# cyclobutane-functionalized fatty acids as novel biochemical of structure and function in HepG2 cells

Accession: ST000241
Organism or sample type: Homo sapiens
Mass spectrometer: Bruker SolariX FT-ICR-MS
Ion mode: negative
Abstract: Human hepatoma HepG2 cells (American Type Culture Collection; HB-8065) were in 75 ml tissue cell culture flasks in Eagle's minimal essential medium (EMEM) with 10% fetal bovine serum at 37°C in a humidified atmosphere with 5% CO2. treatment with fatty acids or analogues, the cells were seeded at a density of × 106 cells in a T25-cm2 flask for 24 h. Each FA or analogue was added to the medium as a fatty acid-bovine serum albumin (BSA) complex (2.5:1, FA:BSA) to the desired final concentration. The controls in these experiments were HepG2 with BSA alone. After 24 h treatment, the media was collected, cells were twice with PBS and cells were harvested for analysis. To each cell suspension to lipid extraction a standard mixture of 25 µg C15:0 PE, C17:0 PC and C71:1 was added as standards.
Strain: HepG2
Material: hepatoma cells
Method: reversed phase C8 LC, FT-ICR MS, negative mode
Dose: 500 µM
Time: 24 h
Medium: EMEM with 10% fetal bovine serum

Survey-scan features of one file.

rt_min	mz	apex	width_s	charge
10.94	449.144	3.0e5	18	-
11.45	449.144	3.6e5	12	-
11.52	459.196	1.5e5	22	-
12.57	619.358	5.0e5	11	1
12.62	448.168	1.8e5	14	-
12.63	499.164	4.2e5	13	1
12.63	421.150	2.1e5	10	-
12.65	431.179	5.8e5	9	1
13.96	265.146	2.0e5	14	-
14.91	847.482	2.4e5	8	1
15.94	293.177	2.3e5	10	-
16.07	450.257	2.6e5	14	-
16.21	803.543	2.2e5	21	-
16.22	828.554	5.6e5	18	1
16.22	299.199	3.2e5	4	-
16.22	500.271	2.9e5	9	1
16.22	832.586	1.8e5	34	1
16.25	341.266	2.9e5	16	-
16.25	325.181	2.7e5	13	-
16.30	219.174	5.3e5	8	1
16.32	299.199	9.6e5	8	1
16.34	776.525	4.8e5	15	1
16.34	599.399	3.1e5	7	1
16.36	802.540	4.8e5	14	-
16.46	299.199	8.4e5	9	-
16.46	339.230	3.4e5	5	-
16.52	639.429	6.7e5	13	1
16.56	339.230	7.5e5	10	1
16.56	679.459	3.2e5	9	1
17.15	854.567	2.4e5	7	-
17.37	325.272	2.4e5	13	-
17.40	538.306	1.9e5	24	-
17.60	452.272	2.2e6	13	1
17.91	325.272	4.8e5	15	1
17.92	491.288	3.7e5	10	1
17.97	478.287	2.2e6	13	1
18.00	478.280	1.7e5	7	-
18.07	301.215	2.7e5	14	-
18.13	599.309	2.5e5	10	1
18.19	827.082	1.5e5	14	-
18.31	443.290	8.9e5	12	1
18.60	802.540	2.4e5	87	-
18.72	395.291	2.7e5	12	1
18.79	504.196	1.7e5	11	-
19.04	827.083	1.6e5	21	-
19.19	828.554	5.2e5	94	-
19.27	540.322	2.1e6	24	1
19.27	858.599	1.7e5	52	-
19.33	540.331	1.9e5	24	-
19.39	480.303	2.6e6	13	1
19.39	777.528	1.6e5	23	-
19.39	160.107	1.5e5	13	-
19.60	566.336	9.7e5	24	-
19.60	506.317	2.9e5	13	-
19.63	829.557	2.5e5	83	-
19.64	567.340	2.9e5	23	-
19.64	301.251	1.5e5	15	-
19.66	557.484	1.6e5	7	-
19.67	465.295	1.8e5	11	-
19.81	255.231	7.4e5	11	-
20.06	281.247	7.3e5	12	-
20.21	777.529	1.7e5	4	-
20.30	790.540	3.8e5	96	-
20.31	792.519	2.8e5	82	-
20.39	832.585	4.6e5	115	-
20.42	403.302	1.7e5	10	-
20.49	791.544	2.0e5	73	-
20.51	854.568	2.8e5	108	-
20.51	857.652	1.7e5	50	-
20.52	793.523	1.7e5	34	-
20.54	807.574	7.6e5	116	-
20.58	833.588	2.4e5	121	-
20.61	816.555	1.7e5	55	-
20.81	806.571	1.6e6	141	-
20.85	808.577	2.7e5	79	-
20.96	501.306	2.8e5	14	-
21.03	857.652	1.6e5	31	-
21.14	283.262	2.7e5	6	-
21.30	283.262	7.2e5	12	1
21.31	567.526	1.7e5	7	1
21.43	856.524	1.5e5	40	-
21.45	846.563	2.7e5	54	-
21.52	820.549	2.9e5	21	-
21.54	775.578	1.8e5	30	-
21.55	806.552	2.2e5	87	-
21.58	804.575	1.7e5	16	-
21.58	804.536	1.6e5	14	-
21.64	297.278	4.3e5	4	-
21.76	297.277	2.3e6	7	1
21.82	297.278	6.0e6	6	-
21.88	297.278	1.0e7	4	1
21.88	595.542	4.2e5	13	-
21.91	298.285	1.5e5	7	-
21.93	596.546	2.2e5	13	-
21.93	298.278	2.2e5	6	-
21.94	1056.821	5.8e5	15	1
21.96	596.570	3.2e5	10	-
21.97	297.278	1.5e7	9	1
21.97	595.556	1.0e7	9	1
21.97	198.528	5.7e5	9	3
21.97	148.642	1.9e5	8	-
21.97	617.537	1.7e5	11	1
21.97	297.789	1.6e5	9	2
21.99	1082.835	2.5e5	14	1
22.15	568.352	2.2e5	16	1
22.17	820.549	2.4e5	34	-
22.24	937.493	1.7e5	14	-
22.32	719.518	2.2e5	31	1
22.35	808.578	2.3e5	27	-
22.36	877.520	3.0e5	15	1
22.36	804.575	2.4e5	47	-
22.38	927.532	2.7e5	10	1
22.39	806.554	3.2e5	26	-
22.41	778.541	3.4e5	43	-
22.45	830.569	1.5e6	47	-
22.45	775.578	2.0e5	35	-
22.45	840.472	1.6e5	17	-
22.49	804.555	3.2e6	44	1
22.51	268.202	1.9e5	43	3
22.55	779.544	2.1e5	24	-
22.57	831.573	8.3e5	44	-
22.57	745.532	2.1e5	24	1
22.58	804.536	2.7e5	42	-
22.58	820.513	2.0e5	9	-
22.63	851.505	2.0e5	8	-
22.64	824.523	1.8e5	23	-
22.67	806.555	2.8e5	9	-
22.75	816.474	2.3e5	13	1
22.79	766.461	2.1e5	22	1
22.79	774.509	1.6e5	26	-
22.81	671.067	1.5e5	7	-
22.97	828.554	2.1e5	22	-
22.97	903.534	1.6e5	13	-
23.03	792.475	2.2e5	7	-
23.05	929.548	1.7e5	16	1
23.09	879.535	5.3e5	12	1
23.11	820.501	1.5e5	18	-
23.23	905.549	6.1e5	11	1
23.24	819.496	2.6e5	14	-
23.33	931.564	1.6e5	18	-
23.38	749.499	3.2e5	30	1
23.38	956.532	3.0e5	7	1
23.41	804.536	2.4e5	80	-
23.41	722.481	2.2e5	31	-
23.42	748.495	5.7e5	53	-
23.42	881.493	2.7e5	8	1
23.44	805.559	1.3e6	104	1
23.44	832.573	2.8e5	6	-
23.44	907.565	2.0e5	17	-
23.50	832.588	2.4e5	17	-
23.50	907.508	1.9e5	8	1
23.51	774.510	4.8e5	56	-
23.53	745.485	1.5e5	8	-
23.57	804.521	3.0e5	25	-
23.57	804.575	2.2e5	75	1
23.57	832.572	1.6e5	7	-
23.60	756.500	1.5e5	13	-
23.62	805.523	1.7e5	22	-
23.65	779.544	2.6e5	67	-
23.65	808.529	1.9e5	19	-
23.66	830.532	3.1e5	19	-
23.68	776.526	2.6e5	14	-
23.69	797.514	1.9e5	10	1
23.71	857.495	1.5e6	10	1
23.75	831.536	2.3e5	18	-
23.75	777.529	1.6e5	12	-
23.77	758.516	4.8e5	20	-
23.80	294.524	1.7e5	10	3
23.81	883.509	2.9e6	10	1
23.81	807.481	3.0e5	16	1
23.81	759.519	2.9e5	13	-
23.81	905.549	2.5e5	9	1
23.83	775.513	2.4e5	58	-
23.84	833.496	7.2e5	15	1
23.86	796.486	2.0e5	13	1
23.86	832.589	1.6e5	35	-
23.87	802.540	2.7e5	12	-
23.89	806.477	4.8e5	13	-
23.90	794.491	6.9e5	15	1
23.95	832.491	3.1e5	14	-
23.95	876.551	1.7e5	18	-
23.96	807.575	5.1e5	80	-
23.96	907.565	3.6e5	16	1
24.01	778.541	4.9e5	79	-
24.02	719.471	1.7e5	12	-
24.05	760.474	3.9e5	9	1
24.05	691.477	2.2e5	11	1
24.08	832.549	4.7e5	16	-
24.08	745.485	2.2e5	13	-
24.11	871.510	2.5e5	12	1
24.11	717.492	2.3e5	17	-
24.11	832.573	1.6e5	22	-
24.13	833.551	3.1e5	12	-
24.14	984.562	1.6e5	11	-
24.16	850.537	3.2e5	51	-
24.16	806.555	2.9e5	19	-
24.19	760.531	4.3e5	15	1
24.22	909.523	5.7e5	12	1
24.22	782.478	2.8e5	13	-
24.22	788.552	1.6e5	16	-
